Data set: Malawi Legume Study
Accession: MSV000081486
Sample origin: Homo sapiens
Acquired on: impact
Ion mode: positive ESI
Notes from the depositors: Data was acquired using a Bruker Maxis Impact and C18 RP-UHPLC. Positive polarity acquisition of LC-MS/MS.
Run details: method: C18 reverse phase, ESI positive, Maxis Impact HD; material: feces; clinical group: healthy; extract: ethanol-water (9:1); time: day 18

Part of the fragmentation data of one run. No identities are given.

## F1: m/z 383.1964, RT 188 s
- Vs (50-100%): 259.131
- S (20-50%): 260.136
- M (5-20%): 377.255 367.991 338.942 335.967 318.927 303.125 280.967 276.104 258.126 220.142 214.132 197.112 186.101 184.086 182.089 157.147

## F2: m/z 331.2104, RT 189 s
- Vs (50-100%): 331.208
- M (5-20%): 329.194 314.157 305.156 288.938 279.117 269.117 269.080 261.105 161.098 155.037 150.064 149.058 149.008 136.051 133.050 124.064
- W (0-5%): 263.134

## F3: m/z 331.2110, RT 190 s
- Vs (50-100%): 331.208
- M (5-20%): 329.193 297.169 262.056
- W (0-5%): 326.952 309.173 285.130 256.024 245.046 238.125 221.101 190.052 188.108 186.071 151.113 150.067 147.080 89.059

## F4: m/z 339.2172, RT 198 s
- Vs (50-100%): 337.106
- S (20-50%): 217.070 125.084
- M (5-20%): 330.212 315.084 313.149 294.007 291.180 283.149 275.055 262.154 242.132 240.042 226.134 193.100 183.096 166.085 124.073

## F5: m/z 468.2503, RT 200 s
- Vs (50-100%): 468.250 344.173
- M (5-20%): 443.048 401.652 393.450 346.179 345.176 343.164 338.129 328.075 299.179 285.153 212.131 211.124 206.100
- W (0-5%): 429.949 362.672 343.960

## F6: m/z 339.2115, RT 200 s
- Vs (50-100%): 337.106
- S (20-50%): 166.087 125.082
- M (5-20%): 337.153 330.704 321.078 317.689 265.082 262.156 249.144 235.103 231.027 217.072 185.050 136.078 125.064 109.067 80.036

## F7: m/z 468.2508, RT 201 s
- Vs (50-100%): 468.249 344.175
- S (20-50%): 285.162
- M (5-20%): 345.177 343.169 298.931 281.133 270.135 269.134 237.143 233.089 225.143 212.129 211.121
- W (0-5%): 409.224 354.982 343.106 258.183

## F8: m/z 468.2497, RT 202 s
- Vs (50-100%): 468.251
- S (20-50%): 344.174
- M (5-20%): 463.783 409.039 346.178 345.164 343.167 325.160 285.159 283.146 271.142 270.138 256.032 212.126 211.123 210.134 207.111 197.111

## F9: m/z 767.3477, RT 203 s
- Vs (50-100%): 767.355 519.201
- M (5-20%): 765.314 765.072 644.267 643.284 521.211 520.207 501.184 489.480 471.283 443.135 343.165 330.185 325.166 311.172 225.134 190.052

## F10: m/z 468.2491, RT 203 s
- Vs (50-100%): 468.247 344.173 285.162
- S (20-50%): 345.174
- M (5-20%): 460.665 420.439 413.193 343.171 311.863 291.141 286.166 273.163 269.127 211.122 180.104 156.073 116.082 86.094

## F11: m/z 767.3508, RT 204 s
- Vs (50-100%): 767.354 519.199
- S (20-50%): 520.203
- M (5-20%): 765.321 643.252 642.265 628.739 521.200 519.115 500.656 385.178 343.167
- W (0-5%): 704.850 647.962 646.675 628.570 314.834 251.125

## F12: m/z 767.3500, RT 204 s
- Vs (50-100%): 767.352 519.199
- M (5-20%): 644.273 520.202 473.198 343.164
- W (0-5%): 765.332 726.619 690.730 667.695 643.263 642.267 611.219 592.341 542.491 519.118 501.184 325.155
